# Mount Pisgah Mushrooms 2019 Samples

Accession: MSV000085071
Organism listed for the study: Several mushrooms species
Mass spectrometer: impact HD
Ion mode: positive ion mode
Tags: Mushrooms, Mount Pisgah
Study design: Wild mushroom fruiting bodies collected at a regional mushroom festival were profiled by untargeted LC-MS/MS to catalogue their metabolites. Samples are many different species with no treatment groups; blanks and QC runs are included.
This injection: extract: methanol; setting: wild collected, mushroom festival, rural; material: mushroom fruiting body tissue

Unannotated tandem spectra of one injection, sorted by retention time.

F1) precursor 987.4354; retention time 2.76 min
161.999 91
169.102 47
245.107 92
262.133 68
348.138 182
349.138 45
365.166 326
366.166 70
367.163 33
419.180 65
494.213 1000
495.216 233
496.214 86

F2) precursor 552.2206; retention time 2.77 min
86.067 310
116.044 401
117.028 669
120.054 298
133.077 322
136.051 415
144.078 386
151.089 290
158.095 802
161.999 1000
169.103 343
183.130 397
213.106 527
245.103 615
246.116 639
247.122 265
380.168 727
510.299 471

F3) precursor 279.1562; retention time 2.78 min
86.066 593
93.040 31
103.025 118
105.041 226
109.072 37
120.054 1000
121.057 70
127.007 91
136.037 65
166.064 104
186.087 38
218.103 35

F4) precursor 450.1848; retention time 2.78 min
91.986 96
99.026 429
117.027 113
127.024 108
130.024 907
131.023 108
145.036 1000
153.042 254
159.984 84
177.012 910
177.996 183
181.041 143
195.024 244
199.052 442
231.026 80
256.078 97
288.052 151
306.064 91

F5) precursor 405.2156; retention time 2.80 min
84.998 100
86.066 34
98.067 42
99.016 65
117.028 1000
118.031 65
144.077 136
242.122 32
243.154 34
246.117 34
260.134 400
261.138 52

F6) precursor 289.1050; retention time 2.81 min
85.994 42
92.020 371
105.042 42
108.016 427
118.023 39
121.074 49
127.006 102
131.061 36
131.989 36
133.076 72
144.056 1000
145.060 80
146.021 74
155.988 308
157.985 78
186.085 71
225.084 49
269.114 94

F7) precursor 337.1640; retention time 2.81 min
84.050 80
93.040 35
105.042 45
107.059 40
110.007 62
121.075 74
135.989 109
142.098 153
144.056 123
144.078 416
149.073 46
153.017 1000
154.002 87
154.017 62
319.127 247
320.132 31

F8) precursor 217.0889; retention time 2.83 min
67.021 32
83.018 420
88.994 40
98.946 65
99.014 51
101.030 167
105.042 88
111.017 723
113.033 181
127.049 153
129.029 52
137.034 54
155.047 1000
156.050 122
159.095 34
173.059 466
174.063 34
217.087 67

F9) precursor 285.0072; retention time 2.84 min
65.005 59
92.020 798
93.023 55
105.041 68
108.016 1000
109.019 83
110.032 82
127.006 138
129.991 94
155.988 809
185.050 62
185.077 48
211.068 68
223.068 120
225.084 165
251.099 40
267.098 162
269.113 328

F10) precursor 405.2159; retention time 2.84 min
84.998 38
86.066 89
98.067 169
99.015 117
117.028 150
120.054 44
144.078 1000
145.081 69
228.107 49
242.123 80
243.153 32
246.117 273
247.120 51
260.134 705
261.136 84
275.090 111

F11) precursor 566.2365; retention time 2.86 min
115.989 142
133.076 216
142.025 249
143.987 174
151.088 261
161.999 1000
163.002 76
169.100 347
170.006 75
201.068 95
213.105 69
227.092 134
244.121 65
245.042 75
245.105 291
348.137 185
365.163 149
491.201 117

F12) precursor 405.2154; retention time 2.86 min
84.050 45
84.998 102
86.066 36
98.067 67
99.015 85
117.028 1000
118.032 75
130.061 94
144.078 311
145.081 34
228.107 45
243.155 38
246.117 443
247.122 53
260.134 147

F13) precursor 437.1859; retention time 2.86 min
84.998 77
99.015 68
116.044 46
117.028 1000
118.032 65
128.045 120
132.056 165
133.025 35
144.078 67
178.065 116
246.116 58
275.124 36
276.112 47
294.120 500
295.123 90
437.184 42

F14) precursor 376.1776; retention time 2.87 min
84.015 54
84.050 178
86.066 130
110.044 77
116.044 93
120.054 148
144.055 74
144.078 1000
145.079 77
158.062 55
158.094 258
159.066 65
170.036 67
188.050 56
197.109 82
215.122 87
218.119 61
231.094 211

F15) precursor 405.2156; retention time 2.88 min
84.050 44
84.998 122
86.067 45
98.068 54
99.014 63
102.027 31
116.045 49
117.028 1000
118.032 51
120.054 87
130.060 104
144.078 145
158.095 78
166.064 35
214.088 35
228.107 34
246.118 336
247.119 41

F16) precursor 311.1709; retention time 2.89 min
84.051 17
103.027 25
105.042 25
120.054 264
121.057 17
129.076 27
136.048 28
137.037 28
145.075 18
147.056 18
151.016 96
152.021 21
156.078 44
159.094 27
193.028 64
309.119 34
309.155 35
311.170 1000

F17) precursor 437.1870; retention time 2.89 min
84.997 66
99.015 180
116.043 98
117.028 314
120.054 91
128.045 239
132.055 673
133.023 83
133.057 88
144.078 415
178.065 1000
179.068 113
246.119 376
248.112 80
275.125 100
276.110 106
294.121 950
295.125 194

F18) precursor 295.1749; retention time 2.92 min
81.037 59
105.042 122
119.059 50
135.044 85
136.037 88
137.042 72
143.063 51
145.081 69
147.093 49
149.044 76
149.072 71
151.087 55
159.093 66
181.078 69
263.126 57
293.120 72
293.163 60
295.173 1000

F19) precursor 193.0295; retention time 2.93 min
77.007 62
79.023 131
95.019 59
103.025 186
105.016 44
105.042 1000
106.045 114
115.028 35
119.060 51
123.016 40
132.056 54
133.077 38
134.068 32
135.019 57
151.016 57

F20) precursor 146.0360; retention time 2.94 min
89.008 41
90.013 35
91.025 1000
92.028 77
115.025 35
117.030 678
118.038 582
119.040 108

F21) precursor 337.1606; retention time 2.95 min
84.049 49
86.066 53
103.025 84
105.041 76
117.029 42
120.054 1000
121.058 105
130.062 47
132.057 183
136.047 46
137.019 47
143.094 120
144.079 79
180.080 77
192.082 208
226.089 91
251.159 113
335.135 45

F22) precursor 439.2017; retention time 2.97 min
84.050 187
84.997 87
86.066 67
99.015 195
117.028 544
130.061 858
131.064 74
132.055 82
148.051 47
158.094 63
178.065 94
183.129 130
208.077 135
211.125 45
228.104 105
246.117 1000
247.121 141
277.137 46

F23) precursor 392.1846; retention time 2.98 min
144.056 255
172.041 31
260.135 1000
261.139 181

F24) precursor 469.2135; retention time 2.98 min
86.065 203
99.015 333
116.043 234
117.028 463
120.054 200
136.050 1000
144.079 321
148.052 598
158.095 449
174.055 260
188.049 302
192.082 645
194.061 845
235.128 380
243.117 254
295.173 201
310.117 601
335.134 270

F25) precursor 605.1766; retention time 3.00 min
86.030 1000
103.058 855
163.016 548
205.031 362
239.017 376
247.044 116
253.034 91
257.029 208
260.134 124
281.031 105
295.175 395
299.042 299
337.152 112
379.072 113
405.089 157
461.079 172
503.094 997
504.097 354

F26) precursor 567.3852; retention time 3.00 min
117.027 78
163.017 463
205.031 227
239.018 218
253.034 78
257.028 151
260.133 71
271.047 85
293.123 125
295.140 179
295.175 1000
296.177 208
297.154 79
299.042 178
310.117 76
405.089 98
503.094 422
504.095 210

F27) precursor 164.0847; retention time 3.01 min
77.007 98
79.023 136
95.019 69
103.026 267
105.017 93
105.042 1000
106.045 65

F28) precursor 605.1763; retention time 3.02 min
86.030 1000
103.058 643
117.028 419
158.093 242
163.017 688
185.077 313
205.030 261
239.017 346
246.116 398
260.133 730
263.116 284
295.139 324
295.175 499
311.169 266
327.164 266
337.152 525
341.182 443
503.094 640

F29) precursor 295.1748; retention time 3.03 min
105.040 308
107.058 429
119.059 223
120.054 255
121.075 267
131.060 548
135.054 248
136.038 343
137.039 263
145.077 375
159.057 224
159.094 322
173.075 272
173.113 420
201.109 289
293.123 294
293.163 539
295.175 1000

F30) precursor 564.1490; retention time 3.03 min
117.028 853
144.077 460
158.095 583
163.015 565
179.029 337
246.117 492
253.126 332
260.135 1000
293.158 578
295.138 949
295.175 537
297.154 404
297.188 363
299.042 349
299.096 672
310.117 805
337.151 394
503.094 541

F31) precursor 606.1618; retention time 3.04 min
86.029 213
87.014 71
103.058 153
104.042 189
163.016 506
205.031 285
239.017 253
253.034 90
257.029 182
271.046 80
281.032 81
299.042 241
379.072 83
405.090 132
461.081 109
485.082 81
503.093 1000
504.096 305

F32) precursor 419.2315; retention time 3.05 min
84.998 89
86.066 36
98.067 38
99.015 63
117.028 1000
118.031 58
144.078 149
242.122 30
260.134 420
261.138 60

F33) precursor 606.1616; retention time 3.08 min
86.029 93
104.042 343
163.017 531
205.031 295
239.017 197
245.028 101
257.029 126
295.139 93
299.042 218
325.150 190
337.151 151
379.073 154
381.089 90
405.089 144
461.082 97
485.083 89
503.094 1000
504.097 334

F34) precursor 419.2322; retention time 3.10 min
84.998 104
86.066 35
98.068 50
99.015 68
117.028 1000
118.031 73
144.078 188
158.095 54
233.059 54
242.123 35
260.134 383
261.138 49
383.155 48

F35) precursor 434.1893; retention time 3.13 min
75.990 76
99.015 91
109.073 52
115.990 51
127.086 160
129.041 52
142.008 139
143.988 52
144.078 91
159.061 1000
160.065 96
161.999 247
170.004 50
179.027 229
202.107 138
233.043 89
287.129 196
359.153 75

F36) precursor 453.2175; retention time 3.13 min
84.998 91
86.066 43
98.068 65
99.015 93
117.028 1000
118.031 66
144.078 275
178.065 34
242.123 57
260.134 607
261.138 106

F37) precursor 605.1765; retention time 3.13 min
86.029 553
103.058 445
104.043 140
117.028 78
158.096 75
163.017 605
183.129 86
205.030 251
239.018 205
245.029 107
257.029 140
260.135 81
281.033 74
299.042 223
405.091 156
485.086 90
503.094 1000
504.096 280

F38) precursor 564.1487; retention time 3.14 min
117.027 165
163.017 1000
164.022 100
205.030 332
239.017 272
245.030 130
253.034 169
257.030 159
260.134 196
271.046 101
294.122 152
295.142 110
295.173 175
299.040 274
379.073 132
405.091 123
503.094 767
504.094 264

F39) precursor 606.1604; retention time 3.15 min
87.014 90
104.042 318
163.016 671
164.020 62
205.031 275
239.017 226
245.029 58
247.044 61
253.033 76
257.030 169
271.046 67
281.031 83
299.042 206
405.090 116
461.081 88
485.081 77
503.093 1000
504.097 305

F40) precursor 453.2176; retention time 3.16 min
84.997 105
86.066 165
98.068 146
99.014 209
117.027 452
120.054 61
132.054 76
137.020 122
144.078 1000
145.081 67
163.017 61
199.162 95
227.159 63
237.133 79
242.121 92
260.134 855
261.139 125
301.084 57

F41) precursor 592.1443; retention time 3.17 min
116.043 126
117.029 229
144.077 78
163.017 129
179.028 108
260.134 330
284.110 203
287.130 83
293.161 152
295.138 103
307.139 1000
308.141 133
309.152 168
311.169 120
323.171 102
385.180 100
462.270 79
503.093 126

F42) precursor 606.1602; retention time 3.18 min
104.042 201
163.017 732
175.018 137
205.031 293
239.018 234
245.028 161
257.029 193
299.042 224
378.228 207
379.073 247
381.088 213
405.090 138
407.069 142
461.079 133
491.093 142
503.093 1000
504.094 276
545.106 176

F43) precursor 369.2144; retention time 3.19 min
93.040 21
105.041 63
110.044 21
127.004 22
140.046 20
187.091 22
190.104 22
195.080 27
201.110 27
219.123 21
265.125 21
304.178 91
322.188 50
332.174 31
334.228 23
349.186 25
367.200 426
369.215 1000

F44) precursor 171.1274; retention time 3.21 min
72.012 1000
83.054 195
89.041 159
141.043 31
171.127 212

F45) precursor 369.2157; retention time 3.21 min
105.042 8
121.074 5
127.009 5
197.076 5
223.093 7
225.094 7
229.142 9
259.073 6
281.158 9
309.154 37
310.157 7
334.226 5
351.208 6
367.200 115
369.215 1000

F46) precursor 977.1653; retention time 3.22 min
130.060 59
203.016 341
204.016 45
245.027 113
271.010 90
403.070 40
405.053 32
429.054 65
431.034 38
445.085 29
447.065 35
471.066 37
473.045 42
503.092 148
504.099 46
632.174 41
959.154 41
977.164 1000

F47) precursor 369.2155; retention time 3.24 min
105.042 23
107.057 16
119.060 16
126.028 23
127.005 17
145.076 27
196.113 109
220.118 21
309.153 17
314.223 19
334.225 38
336.242 18
349.195 15
352.231 15
354.253 25
367.199 493
369.215 1000

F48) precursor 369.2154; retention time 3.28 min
105.042 23
107.057 25
112.048 17
121.076 10
127.008 19
151.086 14
175.092 10
197.096 20
220.118 14
225.088 11
309.155 30
334.226 33
335.229 11
336.243 35
349.184 16
352.238 43
367.199 245
369.215 1000

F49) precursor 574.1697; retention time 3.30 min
84.050 232
163.018 285
239.043 437
245.030 199
257.055 678
275.067 1000
309.153 335
371.186 278
373.109 328
373.158 208
374.147 219
376.165 167
379.069 173
381.088 322
439.159 853
440.163 159
491.089 149
572.254 157

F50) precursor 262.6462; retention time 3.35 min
81.039 118
91.024 110
93.039 62
105.042 296
107.056 64
109.072 107
120.055 158
124.991 65
125.067 59
127.006 1000
131.059 71
145.050 66
185.078 68
186.086 604
214.125 91
215.133 73
230.077 226
249.126 79

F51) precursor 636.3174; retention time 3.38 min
130.024 211
131.021 62
145.037 64
149.014 46
155.058 55
177.012 1000
178.014 80
181.040 169
194.016 45
195.023 59
231.026 86
256.077 160
288.052 130
306.062 264
322.059 216
323.065 92
367.200 72
369.216 100

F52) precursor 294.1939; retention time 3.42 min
95.056 60
103.025 42
105.042 1000
106.045 86
131.061 36
151.088 85
159.094 135
187.091 30
192.082 58
216.157 99
234.168 196
276.182 73
294.194 46

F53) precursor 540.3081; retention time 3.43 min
127.006 171
145.018 98
185.077 248
186.086 100
293.199 59
419.229 113
420.234 32
421.243 75
435.224 75
437.241 1000
438.244 302
439.242 72
481.230 49
494.301 83
496.316 841
497.320 276
498.330 401
499.334 92

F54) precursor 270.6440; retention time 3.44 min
95.056 71
105.043 77
109.073 70
119.059 75
127.007 1000
128.011 99
129.004 73
131.060 71
133.075 85
145.077 85
151.089 218
152.989 164
171.001 495
185.078 193
186.085 739
212.052 76
230.077 365
240.048 125

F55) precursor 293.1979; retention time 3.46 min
79.023 147
81.039 307
91.025 244
93.040 170
95.020 173
95.056 265
105.041 1000
107.058 183
109.073 173
119.059 254
121.075 151
131.059 227
133.077 197
135.055 113
145.078 162
151.089 750
159.094 267
234.167 144

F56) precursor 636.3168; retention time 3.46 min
139.087 94
151.088 204
155.084 87
162.000 88
173.095 63
177.012 91
177.107 35
179.027 216
233.043 63
275.185 88
293.198 1000
294.202 212
308.079 213
367.199 44
369.215 100

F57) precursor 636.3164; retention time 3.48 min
139.087 100
151.088 208
155.083 89
161.999 70
173.097 45
177.011 76
177.106 59
179.027 193
233.042 66
275.186 67
293.198 1000
294.201 223
295.208 33
308.079 183
322.059 44
365.184 52
367.200 93
369.214 40

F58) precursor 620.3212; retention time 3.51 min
130.025 194
145.037 699
177.012 467
179.027 216
270.138 284
277.202 201
293.199 180
335.193 255
367.199 421
373.170 444
393.962 219
455.252 784
456.255 254
475.988 226
477.986 368
502.219 182
540.003 1000
558.016 341

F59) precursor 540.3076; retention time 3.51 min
127.007 195
139.088 49
145.019 169
151.088 56
185.077 158
186.084 63
293.198 68
419.229 139
420.234 43
435.225 90
437.241 1000
438.244 298
439.241 71
481.231 51
494.306 97
496.316 980
497.319 331
498.325 116

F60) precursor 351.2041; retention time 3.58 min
93.041 11
95.056 10
127.007 11
207.080 14
229.061 10
245.134 39
273.129 9
279.107 9
291.143 118
292.146 14
297.124 9
331.174 32
333.192 233
334.196 32
335.207 12
349.188 303
351.203 1000
